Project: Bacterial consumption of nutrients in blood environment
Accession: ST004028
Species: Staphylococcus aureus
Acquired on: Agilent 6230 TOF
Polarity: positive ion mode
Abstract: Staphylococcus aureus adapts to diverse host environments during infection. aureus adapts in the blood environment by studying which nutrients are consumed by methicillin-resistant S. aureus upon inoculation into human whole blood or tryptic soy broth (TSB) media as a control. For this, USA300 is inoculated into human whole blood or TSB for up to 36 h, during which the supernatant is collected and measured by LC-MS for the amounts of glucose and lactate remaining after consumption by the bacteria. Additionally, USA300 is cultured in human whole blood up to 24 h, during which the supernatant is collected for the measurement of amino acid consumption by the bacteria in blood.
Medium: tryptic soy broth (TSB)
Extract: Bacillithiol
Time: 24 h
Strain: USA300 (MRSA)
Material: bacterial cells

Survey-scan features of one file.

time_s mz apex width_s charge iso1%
113 601.317 6.4e3 4 - -
113 536.291 6.1e3 10 - -
113 437.295 5.9e3 12 - -
114 311.129 4.9e4 6 - -
114 160.099 4.8e4 7 - -
114 328.143 3.2e4 7 - -
114 1040.440 1.4e4 217 - -
114 251.075 1.3e4 5 - -
114 380.345 1.0e4 221 - -
114 596.374 9.8e3 7 - -
114 289.161 9.6e3 10 - -
114 921.446 9.5e3 259 - -
114 394.244 8.6e3 29 - -
114 84.045 6.9e3 4 - -
114 1172.516 6.7e3 87 - -
114 965.473 6.7e3 156 - -
114 1129.495 6.5e3 252 - -
114 468.396 6.0e3 33 - -
114 413.211 5.8e3 6 - -
115 143.083 5.0e4 6 - -
115 201.126 3.1e4 5 - -
115 225.107 1.9e4 6 - -
115 712.515 1.9e4 42 1 50
115 695.487 1.1e4 41 - -
115 286.100 1.0e4 7 - -
115 509.462 1.0e4 34 - -
115 213.063 9.8e3 6 - -
115 264.118 7.7e3 6 - -
115 230.127 7.5e3 14 - -
115 432.278 6.8e3 10 - -
115 138.056 6.6e3 4 - -
115 358.221 6.4e3 10 - -
115 431.228 5.7e3 8 - -
116 252.103 3.7e4 7 - -
116 363.089 1.5e4 7 - -
116 201.091 1.5e4 12 - -
116 232.127 1.2e4 6 - -
116 262.137 1.2e4 7 - -
116 226.179 8.4e3 9 - -
116 756.416 7.5e3 188 - -
